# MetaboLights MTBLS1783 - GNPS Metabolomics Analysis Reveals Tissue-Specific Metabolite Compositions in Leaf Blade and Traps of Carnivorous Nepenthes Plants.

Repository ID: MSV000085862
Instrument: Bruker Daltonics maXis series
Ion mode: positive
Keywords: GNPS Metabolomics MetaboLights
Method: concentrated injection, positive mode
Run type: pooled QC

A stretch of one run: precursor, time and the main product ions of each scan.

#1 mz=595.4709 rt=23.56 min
- (45.0316) 138
- (67.0555) 150
- (81.0690) 155
- (93.0716) 116
- (95.0484) 138
- (105.0700) 127
- (109.1022) 234
- (127.1128) 129
- (185.1317) 230
- (187.1485) 105
- (221.1511) 101
- (225.1657) 122
- (299.2322) 133
- (595.4758) 999

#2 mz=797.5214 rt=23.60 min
- (84.0903) 73
- (99.0426) 57
- (145.0481) 49
- (185.0422) 52
- (238.1296) 50
- (261.2195) 70
- (263.2351) 67
- (317.1865) 56
- (335.2591) 114
- (336.2644) 58
- (519.2917) 493
- (520.2986) 149
- (521.2924) 78
- (797.5164) 999

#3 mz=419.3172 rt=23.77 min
- (57.0711) 346
- (60.8893) 91
- (67.0526) 103
- (69.0706) 101
- (85.0291) 91
- (91.0365) 95
- (95.1002) 95
- (102.9694) 91
- (132.0038) 97
- (149.0243) 999
- (153.1288) 103
- (170.9955) 122
- (228.9787) 97
- (335.2686) 108

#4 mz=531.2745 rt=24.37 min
- (70.0728) 56
- (71.0869) 121
- (91.0531) 55
- (97.0995) 49
- (104.0620) 57
- (104.0802) 53
- (104.9988) 137
- (107.0865) 69
- (119.0851) 999
- (120.0888) 52
- (133.0619) 71
- (157.0483) 63
- (235.1492) 97
- (531.2725) 108

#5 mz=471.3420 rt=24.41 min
- (79.0524) 117
- (95.0854) 112
- (107.0829) 82
- (144.9524) 84
- (157.0990) 75
- (175.1506) 87
- (189.0925) 84
- (247.2009) 82
- (249.0645) 65
- (469.3059) 89
- (471.3416) 999

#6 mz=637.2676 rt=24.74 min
- (337.0272) 184
- (487.2167) 119
- (498.7757) 119
- (500.2131) 182
- (505.2118) 145
- (529.2318) 131
- (531.2796) 138
- (549.2616) 158
- (550.2378) 160
- (559.2321) 999
- (560.2377) 245
- (587.2318) 211
- (619.2543) 364
- (637.2705) 725

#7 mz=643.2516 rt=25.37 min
- (109.1027) 166
- (113.0962) 113
- (123.0428) 147
- (369.2262) 103
- (484.7080) 116
- (489.1862) 110
- (491.2197) 131
- (499.1973) 105
- (505.2018) 113
- (522.2163) 145
- (544.7260) 116
- (563.2334) 126
- (565.2452) 163
- (643.2585) 999

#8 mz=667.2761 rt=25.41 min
- (493.2218) 350
- (494.2296) 164
- (521.2537) 99
- (551.2290) 80
- (565.2426) 174
- (566.2466) 126
- (575.2288) 146
- (576.2347) 128
- (579.2618) 95
- (580.2681) 818
- (581.2709) 343
- (607.2534) 326
- (608.2617) 95
- (667.2767) 999

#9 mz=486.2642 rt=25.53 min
- (61.0293) 445
- (73.0286) 466
- (85.0281) 897
- (91.0402) 705
- (97.0282) 883
- (99.0439) 466
- (150.9790) 424
- (167.0108) 520
- (188.9677) 541
- (203.0049) 424
- (218.9789) 445
- (310.0957) 534
- (335.2608) 472
- (358.1417) 999

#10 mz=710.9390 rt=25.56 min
- (95.0859) 161
- (108.9746) 87
- (123.1177) 107
- (156.9561) 121
- (166.0623) 87
- (167.0694) 999
- (189.0911) 93
- (195.0665) 110
- (202.9792) 110
- (281.0859) 82
- (313.2688) 84
- (447.3481) 178
- (449.3645) 329
- (450.3655) 149

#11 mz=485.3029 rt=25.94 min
- (61.0293) 90
- (97.0279) 151
- (103.9413) 100
- (107.0871) 109
- (185.9693) 95
- (188.9714) 119
- (191.0378) 85
- (203.0106) 119
- (228.1119) 102
- (277.1305) 102
- (310.1011) 145
- (311.1007) 136
- (337.2716) 109
- (485.3015) 999

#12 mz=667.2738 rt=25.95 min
- (360.1456) 175
- (479.2050) 498
- (480.2058) 154
- (493.2259) 221
- (495.2388) 158
- (517.2246) 272
- (518.2230) 158
- (549.2488) 550
- (550.2522) 179
- (593.2396) 354
- (594.2393) 163
- (595.2532) 140
- (635.2549) 221
- (667.2729) 999

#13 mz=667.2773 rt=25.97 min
- (85.0995) 120
- (359.1409) 133
- (479.2040) 551
- (505.1847) 116
- (517.2274) 313
- (518.2194) 145
- (549.2516) 793
- (551.2651) 109
- (593.2366) 715
- (594.2469) 265
- (607.2441) 303
- (608.2676) 158
- (635.2581) 261
- (667.2758) 999

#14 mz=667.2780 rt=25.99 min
- (479.2039) 260
- (480.2138) 201
- (493.2163) 169
- (494.2330) 176
- (495.2307) 145
- (517.2244) 535
- (518.2289) 247
- (549.2491) 576
- (550.2475) 158
- (593.2353) 488
- (594.2402) 160
- (607.2616) 232
- (635.2487) 144
- (667.2781) 999

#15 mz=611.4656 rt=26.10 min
- (81.0690) 166
- (95.0848) 169
- (109.1024) 184
- (119.0830) 184
- (121.0995) 109
- (123.1175) 106
- (131.0856) 115
- (135.1188) 115
- (137.1311) 138
- (145.0997) 204
- (147.1177) 115
- (149.1311) 139
- (161.1321) 124
- (611.4702) 999

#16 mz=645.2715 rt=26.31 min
- (89.0616) 98
- (179.9972) 76
- (273.1857) 83
- (391.2367) 76
- (456.2252) 80
- (491.2148) 128
- (541.2126) 96
- (569.2663) 87
- (585.2465) 92
- (586.2553) 170
- (598.3112) 87
- (614.2424) 139
- (627.2603) 105
- (645.2684) 999

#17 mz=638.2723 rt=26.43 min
- (464.2216) 290
- (507.2770) 379
- (514.2314) 523
- (521.2521) 589
- (521.7317) 323
- (522.2469) 302
- (535.2715) 440
- (551.2296) 403
- (551.2557) 295
- (552.2742) 516
- (563.2625) 342
- (564.2433) 309
- (565.2489) 389
- (638.2779) 999

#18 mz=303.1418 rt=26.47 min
- (50.0683) 131
- (95.1017) 98
- (180.0782) 110
- (187.0861) 115
- (199.0736) 208
- (201.0896) 148
- (207.0795) 102
- (208.0962) 146
- (214.0984) 109
- (220.0798) 190
- (236.1113) 444
- (237.1193) 246
- (243.1199) 999
- (252.1180) 115

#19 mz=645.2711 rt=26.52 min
- (156.1395) 89
- (263.2018) 74
- (421.2686) 70
- (469.3628) 81
- (496.3116) 92
- (522.0922) 76
- (537.2251) 81
- (573.2693) 87
- (585.2463) 126
- (586.2568) 165
- (587.2734) 120
- (613.2481) 146
- (628.2683) 70
- (645.2706) 999

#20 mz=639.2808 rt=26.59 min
- (95.0838) 171
- (106.8711) 151
- (207.1335) 141
- (421.2268) 163
- (452.2261) 143
- (465.2308) 166
- (507.2708) 178
- (521.2103) 151
- (535.2664) 294
- (551.2609) 356
- (552.2678) 241
- (553.2779) 253
- (561.2570) 198
- (639.2864) 999

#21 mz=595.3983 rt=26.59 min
- (93.0487) 50
- (107.0457) 57
- (107.0857) 50
- (113.0566) 50
- (115.9628) 55
- (147.0423) 759
- (148.0461) 111
- (165.0538) 60
- (167.0697) 999
- (168.0721) 117
- (181.0852) 88
- (377.7349) 52
- (491.1999) 51
- (595.4015) 56

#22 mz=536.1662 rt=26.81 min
- (73.0474) 394
- (91.0565) 199
- (147.0646) 292
- (149.0448) 508
- (167.0551) 306
- (221.0865) 164
- (243.1554) 116
- (281.0498) 999
- (282.0482) 216
- (283.0503) 204
- (299.0611) 588
- (300.0627) 145
- (406.2600) 138
- (504.1003) 161

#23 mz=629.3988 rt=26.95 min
- (73.0463) 420
- (149.0887) 92
- (223.0621) 262
- (224.0633) 92
- (266.9961) 232
- (268.0037) 138
- (283.0491) 207
- (285.0064) 119
- (355.0687) 172
- (357.0651) 195
- (359.0209) 113
- (371.1039) 412
- (372.1046) 156
- (629.4039) 999

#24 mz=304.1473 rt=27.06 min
- (117.0870) 27
- (187.0792) 71
- (188.0895) 32
- (193.0750) 74
- (200.0835) 147
- (201.0916) 39
- (215.0889) 37
- (215.1047) 43
- (230.1291) 77
- (237.1199) 999
- (238.1250) 105
- (244.1281) 405
- (258.1273) 114
- (274.1415) 67

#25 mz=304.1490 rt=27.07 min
- (188.0879) 42
- (193.0773) 103
- (200.0818) 75
- (201.0883) 55
- (206.0820) 42
- (207.0909) 132
- (208.0974) 64
- (222.0980) 45
- (230.1299) 52
- (237.1197) 999
- (238.1245) 131
- (244.1279) 256
- (258.1247) 138
- (274.1346) 46

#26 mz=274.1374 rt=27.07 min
- (69.0467) 102
- (95.0850) 112
- (128.0502) 92
- (160.0653) 120
- (184.0568) 98
- (188.0833) 102
- (193.0793) 114
- (195.0826) 80
- (200.0870) 84
- (223.1225) 168
- (236.1007) 84
- (237.1185) 999
- (238.1269) 94
- (244.1296) 420
